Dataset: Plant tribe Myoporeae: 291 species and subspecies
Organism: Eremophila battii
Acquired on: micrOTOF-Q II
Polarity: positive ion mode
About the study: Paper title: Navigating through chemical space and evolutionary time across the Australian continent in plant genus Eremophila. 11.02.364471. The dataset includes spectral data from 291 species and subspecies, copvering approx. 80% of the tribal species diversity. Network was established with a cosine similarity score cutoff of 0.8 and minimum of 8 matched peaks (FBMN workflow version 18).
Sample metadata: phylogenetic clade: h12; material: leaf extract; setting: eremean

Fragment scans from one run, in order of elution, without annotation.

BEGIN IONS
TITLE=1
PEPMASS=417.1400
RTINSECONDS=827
71.0851 491
81.0713 100
99.0803 628
100.0848 76
137.0611 102
149.0217 42
153.0185 999
154.0267 62
161.0248 41
193.0484 54
195.0298 164
245.0829 137
273.0742 712
274.0782 124
301.0703 430
302.0725 64
319.0766 256
320.0736 40
END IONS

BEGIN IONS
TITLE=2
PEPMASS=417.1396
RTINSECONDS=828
71.0854 527
72.0871 64
81.0712 69
99.0812 504
100.0836 50
137.0596 52
149.0237 109
153.0179 999
154.0226 46
195.0280 222
196.0257 55
245.0809 123
273.0765 751
274.0752 127
301.0692 392
302.0803 64
319.0829 250
320.0813 60
END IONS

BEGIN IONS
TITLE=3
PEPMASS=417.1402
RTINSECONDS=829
71.0848 782
72.0900 55
81.0712 53
99.0821 519
100.0844 51
137.0584 92
149.0238 106
153.0197 999
154.0170 51
167.0452 55
195.0307 181
245.0821 170
273.0753 641
274.0846 171
301.0693 467
302.1077 62
319.0813 247
319.1349 74
END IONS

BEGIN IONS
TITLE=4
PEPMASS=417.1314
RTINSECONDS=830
71.0849 518
99.0796 604
119.0903 50
145.1012 50
149.0234 143
153.0176 999
161.0474 46
193.0478 48
195.0325 154
203.0634 54
245.0798 144
273.0746 519
274.0714 71
285.2109 48
301.0744 244
302.0661 93
319.0797 116
319.1389 48
END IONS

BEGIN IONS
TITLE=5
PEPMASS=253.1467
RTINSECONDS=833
67.0552 77
69.0696 113
79.0524 100
81.0711 147
93.0693 139
95.0841 165
105.0697 330
107.0835 190
119.0858 999
120.0867 78
121.0985 148
123.1190 104
133.0983 142
135.1171 77
137.1321 93
147.1165 151
161.1264 87
203.1767 83
END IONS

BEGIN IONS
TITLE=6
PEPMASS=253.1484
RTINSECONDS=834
69.0680 103
79.0541 63
81.0673 220
83.0853 62
91.0530 108
93.0666 117
95.0850 180
105.0692 283
107.0854 111
109.1000 153
119.0852 999
121.1010 124
123.1166 64
131.0810 51
133.1043 57
135.1219 66
147.1158 127
203.1848 51
END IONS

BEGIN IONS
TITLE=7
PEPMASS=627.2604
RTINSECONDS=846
567.2500 999
625.2491 580
END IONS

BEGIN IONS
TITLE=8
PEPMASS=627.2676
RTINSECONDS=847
255.1363 999
516.8110 774
END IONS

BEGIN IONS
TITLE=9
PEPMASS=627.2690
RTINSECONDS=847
223.1009 999
END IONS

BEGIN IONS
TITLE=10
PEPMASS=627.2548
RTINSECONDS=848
453.3266 999
END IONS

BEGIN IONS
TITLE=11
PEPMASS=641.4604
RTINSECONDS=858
95.0830 67
109.1010 62
109.1201 83
123.1367 65
159.1166 69
179.1068 191
179.1478 66
193.1234 212
221.1845 82
247.1726 164
257.2226 407
275.2413 801
276.2390 267
285.2191 83
303.2332 999
304.2365 176
321.2363 332
322.2451 68
END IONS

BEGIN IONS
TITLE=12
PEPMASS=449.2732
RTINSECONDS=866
67.0532 96
95.0488 999
96.0518 74
109.1057 60
113.0601 113
121.0639 94
147.0809 178
148.0907 58
159.1110 67
189.0863 124
199.1133 61
207.1008 78
259.2093 105
260.2049 110
273.2189 98
283.2053 57
333.1934 59
413.2677 86
END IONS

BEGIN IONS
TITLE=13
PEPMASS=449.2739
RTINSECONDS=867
67.0546 150
95.0485 999
96.0491 59
105.0727 47
113.0587 179
121.0605 130
135.0816 52
135.1151 57
147.0812 127
161.0953 73
161.1240 89
175.1155 47
181.0874 49
255.2087 51
259.2013 116
273.2233 70
283.2071 51
301.2169 107
END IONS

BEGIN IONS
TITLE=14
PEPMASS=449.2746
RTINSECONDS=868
67.0547 183
95.0489 999
96.0521 104
107.0853 64
113.0612 134
135.0800 65
147.0804 189
161.0984 97
189.0875 70
203.1351 70
207.1005 57
241.1927 59
255.2078 69
259.2033 135
273.2175 101
301.2245 125
320.2268 60
413.2654 57
END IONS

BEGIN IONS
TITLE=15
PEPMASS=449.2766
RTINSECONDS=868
67.0673 50
95.0495 999
96.0513 78
113.0627 136
121.0651 101
135.0791 50
145.1097 47
147.0819 207
159.1145 45
161.0962 47
189.0890 80
207.0997 46
259.2092 55
273.2121 71
287.7082 54
301.2165 125
301.2692 58
413.2567 60
END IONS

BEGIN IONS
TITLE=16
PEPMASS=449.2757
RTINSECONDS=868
67.0541 144
69.0670 56
95.0488 999
96.0539 67
109.1126 46
113.0609 139
119.0827 51
121.0645 190
135.0818 80
147.0799 221
161.0950 71
171.1193 51
189.0919 66
199.0971 46
259.2067 126
273.2195 61
283.1991 60
301.2131 105
END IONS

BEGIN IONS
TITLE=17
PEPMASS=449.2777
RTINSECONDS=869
67.0538 200
95.0486 999
96.0542 68
113.0574 101
121.0630 288
145.0937 62
147.0818 230
149.1329 64
185.1735 58
189.0935 78
207.1017 130
245.2301 67
259.2006 171
259.2871 59
273.2274 68
277.2167 66
301.2133 101
319.2154 59
END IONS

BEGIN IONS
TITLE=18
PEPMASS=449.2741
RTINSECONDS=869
67.0529 134
69.0687 93
95.0485 999
96.0542 113
109.0987 89
113.0596 225
121.0682 66
131.0882 55
147.0795 322
149.1312 72
175.1234 56
207.1031 76
255.2112 97
259.2083 117
273.2198 75
277.2335 67
301.2144 114
413.2684 72
END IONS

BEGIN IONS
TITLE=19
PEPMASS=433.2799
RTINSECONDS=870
67.0524 206
81.0686 186
95.0499 940
105.0703 225
109.0994 187
113.0600 999
119.0845 159
131.0836 250
133.1035 140
145.1011 800
147.1175 140
159.1162 333
173.1321 492
187.1461 220
201.1650 208
257.2220 213
285.2209 418
369.2798 156
END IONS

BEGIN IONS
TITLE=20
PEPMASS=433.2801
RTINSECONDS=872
67.0552 129
69.0698 155
95.0484 893
95.0844 174
105.0708 255
109.1013 182
113.0592 999
131.0846 215
133.1000 172
145.0999 914
147.1180 194
159.1167 365
173.1322 423
179.1040 131
201.1652 183
257.2243 367
267.2109 134
285.2202 518
END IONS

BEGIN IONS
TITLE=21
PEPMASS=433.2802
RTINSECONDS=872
67.0541 156
69.0705 107
95.0493 999
105.0683 226
109.1026 108
113.0591 849
119.0854 132
131.0849 147
133.1013 158
145.1011 701
147.1149 167
149.1299 111
159.1169 381
173.1322 467
187.1462 110
201.1638 164
257.2269 329
285.2231 474
END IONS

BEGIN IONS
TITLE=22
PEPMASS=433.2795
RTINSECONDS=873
67.0536 161
95.0493 999
95.0845 112
105.0692 160
109.1008 133
113.0591 830
131.0858 181
133.1019 114
145.1005 662
147.1146 161
159.1172 328
173.1322 421
175.1483 119
179.1048 122
187.1487 127
201.1645 170
257.2260 283
285.2204 447
END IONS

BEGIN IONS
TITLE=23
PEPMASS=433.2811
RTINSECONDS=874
67.0542 164
69.0695 166
81.0695 158
95.0488 999
105.0692 275
109.0998 156
113.0592 969
131.0850 256
133.1002 157
145.1015 799
146.1035 154
147.1155 223
159.1166 373
173.1321 501
187.1480 155
201.1652 189
257.2244 359
285.2197 561
END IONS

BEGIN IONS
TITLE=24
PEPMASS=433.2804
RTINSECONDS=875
67.0536 201
69.0685 260
81.0682 193
95.0487 999
105.0688 193
113.0600 955
119.0855 156
131.0848 230
135.1200 152
145.1008 970
147.1136 332
159.1159 384
173.1321 590
187.1497 146
201.1614 187
257.2265 403
285.2226 525
397.2642 152
END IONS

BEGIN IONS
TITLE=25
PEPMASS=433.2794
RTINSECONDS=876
69.0703 169
81.0678 137
95.0497 966
95.0842 158
105.0700 196
113.0596 901
131.0858 249
133.1037 161
145.1017 999
146.1051 148
147.1171 297
149.1360 149
159.1159 360
173.1336 488
201.1669 134
257.2256 380
285.2222 378
286.2206 140
END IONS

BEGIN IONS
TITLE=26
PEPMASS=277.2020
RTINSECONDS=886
67.0553 103
69.0706 201
77.0368 145
79.0539 799
80.0647 85
81.0686 282
91.0555 171
93.0699 999
94.0753 142
95.0838 193
97.0991 84
105.0704 165
107.0841 547
109.1007 136
121.1013 312
135.1181 305
145.0931 80
147.1151 141
END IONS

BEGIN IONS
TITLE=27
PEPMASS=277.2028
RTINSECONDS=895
65.0396 91
67.0557 179
69.0677 80
77.0377 86
79.0538 396
81.0694 127
83.0856 106
91.0550 357
93.0700 999
94.0744 88
95.0843 160
105.0700 118
107.0871 243
109.0979 63
119.0861 70
121.1010 153
135.1154 176
149.1329 95
END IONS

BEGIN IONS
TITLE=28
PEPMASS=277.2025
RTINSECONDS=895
67.0547 180
69.0709 97
77.0390 128
79.0533 492
80.0561 59
81.0699 268
83.0856 68
91.0539 253
93.0705 999
93.1028 72
95.0847 166
105.0698 140
107.0864 491
109.1022 164
119.0871 94
121.1008 221
133.0992 75
135.1185 267
END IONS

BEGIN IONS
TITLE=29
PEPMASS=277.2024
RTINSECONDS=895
67.0524 166
69.0666 135
77.0383 219
79.0533 923
80.0554 58
81.0718 299
83.0842 122
91.0565 285
93.0694 999
94.0728 81
95.0876 173
105.0687 136
107.0857 449
108.0859 76
109.1028 102
119.0852 90
121.0990 271
135.1140 282
END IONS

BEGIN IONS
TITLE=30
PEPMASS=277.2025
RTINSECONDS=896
67.0539 205
69.0666 141
77.0367 152
79.0537 549
81.0720 206
83.0874 53
91.0573 130
92.0723 53
93.0688 999
94.0744 82
95.0856 169
105.0711 90
107.0866 313
109.1024 97
119.0860 62
121.1023 238
135.1171 233
149.1345 86
END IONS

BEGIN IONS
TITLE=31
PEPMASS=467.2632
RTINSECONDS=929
79.0513 37
107.0867 30
109.1018 30
119.0460 23
145.1023 77
147.0450 999
147.1126 23
148.0491 116
149.1308 39
151.0936 31
159.1203 29
165.0532 166
166.0496 37
173.1333 27
177.1627 23
285.2214 50
421.2719 27
450.2452 29
END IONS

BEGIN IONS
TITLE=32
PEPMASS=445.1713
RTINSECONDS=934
69.0329 92
111.0471 47
169.0849 43
181.0857 999
182.0901 80
188.0786 47
195.0634 197
219.0975 128
247.0978 143
249.1158 51
384.1459 45
415.1730 96
416.2859 43
445.1776 123
END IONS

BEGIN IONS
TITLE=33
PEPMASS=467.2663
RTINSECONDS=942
135.1179 30
145.0974 54
147.0439 999
148.0485 121
165.0550 147
173.1312 41
175.1437 33
197.1685 31
233.1702 28
447.2685 30
END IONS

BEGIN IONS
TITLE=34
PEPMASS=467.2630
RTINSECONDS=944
109.1033 29
120.0761 42
131.0872 26
147.0437 999
148.0493 109
165.0515 154
165.0853 45
173.1326 37
189.1039 25
200.2110 32
257.2215 25
END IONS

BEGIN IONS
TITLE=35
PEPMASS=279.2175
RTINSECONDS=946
67.0541 754
68.0564 61
69.0739 71
70.0721 52
79.0544 124
81.0691 999
82.0733 38
83.0838 71
91.0568 67
93.0707 79
95.0858 766
96.0880 76
107.0855 88
109.1048 52
121.1003 56
123.1201 77
135.1307 39
137.1338 64
END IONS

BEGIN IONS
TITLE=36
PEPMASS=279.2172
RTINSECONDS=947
67.0530 727
69.0686 88
79.0529 91
81.0694 999
83.0881 110
91.0542 106
93.0686 90
95.0857 969
107.0881 70
109.1001 295
121.0995 52
123.0889 54
123.1197 96
133.1107 52
135.1180 50
137.1257 43
171.1428 43
END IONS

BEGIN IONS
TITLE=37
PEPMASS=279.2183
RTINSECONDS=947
65.0383 69
67.0542 892
68.0570 87
69.0700 54
79.0558 117
81.0695 999
82.0725 56
83.0894 70
93.0741 41
95.0855 883
107.0833 90
109.1003 181
119.0857 45
121.1004 61
123.1182 84
135.1134 81
173.1331 62
187.1840 43
END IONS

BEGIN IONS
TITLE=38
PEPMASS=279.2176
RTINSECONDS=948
65.0396 84
67.0548 941
68.0578 83
69.0662 153
79.0530 165
81.0695 999
83.0855 122
93.0676 175
95.0856 962
96.0877 99
107.0829 126
109.1029 180
119.0840 61
121.1025 139
123.1165 148
135.1193 73
136.1220 55
141.1043 51
END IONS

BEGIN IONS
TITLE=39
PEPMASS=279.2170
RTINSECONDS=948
65.0361 54
67.0542 582
68.0560 70
69.0678 106
79.0536 157
81.0690 999
82.0731 74
83.0905 47
91.0533 66
93.0675 91
95.0847 618
107.0939 64
109.1018 228
117.0773 49
119.0931 52
121.1000 99
123.1231 62
133.1017 61
END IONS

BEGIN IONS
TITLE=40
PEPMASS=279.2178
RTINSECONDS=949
67.0541 955
79.0556 83
80.0576 52
81.0693 999
83.0849 59
93.0731 70
95.0853 884
96.0887 97
107.0851 108
109.0629 58
109.0991 213
119.0835 55
121.0992 84
123.1176 109
123.1507 54
131.0815 77
135.1206 102
149.1294 121
END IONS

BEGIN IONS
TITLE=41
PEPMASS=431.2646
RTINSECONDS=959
69.0705 199
81.0711 205
105.0707 355
109.1006 165
119.0873 215
131.0861 300
133.0977 212
145.1023 999
147.1158 386
159.1167 649
161.1301 151
173.1332 529
187.1448 193
201.1622 190
257.2261 290
385.2726 422
386.2684 151
413.2676 240
END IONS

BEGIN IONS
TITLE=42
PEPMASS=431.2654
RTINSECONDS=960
69.0708 146
81.0692 157
105.0715 223
111.0424 126
131.0860 246
133.1020 209
145.1010 999
147.1177 311
149.1302 110
159.1175 598
161.1317 118
173.1335 602
187.1440 191
201.1606 195
257.2262 212
285.2227 166
385.2731 438
413.2659 217
END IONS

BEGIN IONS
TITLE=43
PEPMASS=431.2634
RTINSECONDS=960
69.0696 121
81.0689 117
95.0844 124
105.0700 269
109.1018 163
111.0423 116
129.0566 185
131.0849 291
133.0992 199
145.1002 999
146.1055 187
147.1172 182
159.1158 428
173.1315 445
257.2231 237
285.2198 230
385.2719 258
413.2635 187
END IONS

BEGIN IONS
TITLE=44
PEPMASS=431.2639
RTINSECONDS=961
69.0690 173
81.0688 174
105.0696 254
109.1000 111
111.0471 117
131.0844 202
133.1009 112
145.1011 999
146.1063 171
147.1146 367
159.1172 328
173.1336 379
187.1485 189
201.1605 294
257.2253 186
285.2220 211
385.2721 254
413.2645 118
END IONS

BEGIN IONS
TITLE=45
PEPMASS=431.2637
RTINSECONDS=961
69.0689 201
81.0701 134
95.0835 125
105.0695 173
109.1013 149
111.0451 129
129.0550 112
131.0896 221
133.1002 184
145.1004 999
146.1047 131
147.1161 321
159.1181 424
173.1341 432
187.1442 147
201.1647 153
385.2697 436
413.2697 177
END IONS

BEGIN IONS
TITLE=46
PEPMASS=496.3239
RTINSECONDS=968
86.1012 50
104.1057 653
105.1080 50
165.1106 44
184.0737 999
185.0748 54
END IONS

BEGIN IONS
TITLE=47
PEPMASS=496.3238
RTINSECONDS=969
86.0962 69
104.1081 718
105.1115 55
183.9092 29
184.0723 999
185.0722 38
185.1025 56
258.1104 40
478.3279 54
END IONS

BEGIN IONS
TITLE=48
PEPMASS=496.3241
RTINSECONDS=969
86.0968 58
104.1065 742
105.1076 55
184.0722 999
185.0703 50
258.0860 31
313.2905 46
478.3298 62
479.3387 32
480.3783 31
END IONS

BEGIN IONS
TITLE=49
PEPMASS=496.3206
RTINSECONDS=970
85.0616 32
86.0952 97
104.1067 692
184.0750 999
185.0757 46
258.1206 44
313.2622 38
478.3438 43
END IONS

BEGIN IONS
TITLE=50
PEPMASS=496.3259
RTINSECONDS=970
86.0945 90
95.0909 40
104.1071 787
105.1066 99
119.1013 43
183.1072 45
184.0731 999
184.1602 46
185.0746 82
258.1095 53
313.2723 45
314.2638 44
478.3366 67
479.3250 38
END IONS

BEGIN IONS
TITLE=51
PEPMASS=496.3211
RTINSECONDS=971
86.0953 27
104.1077 761
105.1137 88
147.0342 38
169.0765 32
184.0727 999
185.0759 97
196.0548 26
199.0288 36
258.1294 26
361.2412 34
478.3298 55
479.3236 26
END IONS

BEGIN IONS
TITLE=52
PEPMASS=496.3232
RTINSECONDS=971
86.0958 73
104.1073 679
105.1080 37
166.0866 32
184.0728 999
185.0759 64
211.1319 40
258.1082 53
419.2785 40
478.3430 42
479.4049 32
END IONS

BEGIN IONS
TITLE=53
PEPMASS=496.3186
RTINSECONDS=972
86.0962 76
104.1074 670
105.1082 39
177.1371 29
184.0734 999
185.0707 34
258.1103 50
259.1129 44
313.2752 34
478.3300 44
479.4127 37
END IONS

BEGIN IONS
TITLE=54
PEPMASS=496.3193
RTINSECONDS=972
86.0987 92
104.1072 844
105.1122 68
184.0736 999
185.0758 52
255.1963 35
258.1100 37
313.3020 38
478.3189 100
END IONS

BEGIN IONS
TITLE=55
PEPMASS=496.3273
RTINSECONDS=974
71.0783 36
86.0955 135
104.1073 627
105.1104 36
106.9351 37
119.0775 30
184.0734 999
185.0757 124
258.1123 53
313.2939 36
478.3416 65
479.3286 51
END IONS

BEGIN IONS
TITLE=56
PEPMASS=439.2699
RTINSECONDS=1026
81.0690 134
91.0544 253
95.0841 181
105.0701 218
109.0990 210
131.0923 133
133.1006 152
137.0630 129
145.1014 999
147.1174 194
149.1308 128
159.1158 490
173.1330 334
175.1453 131
187.1499 129
201.1601 329
257.2301 348
285.2196 481
END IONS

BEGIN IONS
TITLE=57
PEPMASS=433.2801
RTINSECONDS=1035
67.0547 181
69.0683 154
81.0705 211
95.0486 855
95.0840 251
105.0675 250
109.1002 265
113.0597 999
131.0848 245
145.1007 756
147.1174 221
159.1152 498
173.1316 527
201.1677 219
257.2281 272
258.2280 166
285.2223 432
286.2265 166
END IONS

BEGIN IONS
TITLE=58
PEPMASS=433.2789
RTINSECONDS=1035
67.0544 203
69.0710 170
95.0486 999
95.0879 131
105.0693 140
109.1012 125
113.0594 777
119.0854 163
131.0843 198
133.1021 212
145.1028 728
146.1051 145
147.1182 181
159.1163 379
173.1320 364
201.1645 188
257.2307 335
285.2186 497
END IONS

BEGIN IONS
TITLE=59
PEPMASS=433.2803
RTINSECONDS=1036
67.0537 145
69.0686 145
95.0487 999
105.0703 140
113.0599 788
119.0864 120
131.0843 158
133.0985 165
145.1010 865
147.1169 194
159.1176 290
173.1314 281
175.1149 118
187.1459 161
201.1656 192
257.2264 269
285.2253 625
286.2210 167
END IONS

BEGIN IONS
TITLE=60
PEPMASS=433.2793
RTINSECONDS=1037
67.0558 131
95.0489 896
95.0850 181
105.0692 230
109.0986 124
113.0595 999
131.0867 161
133.1006 170
145.1004 816
147.1144 232
149.1342 123
159.1156 494
173.1312 454
174.1360 134
187.1467 149
201.1626 185
257.2266 391
285.2208 472
END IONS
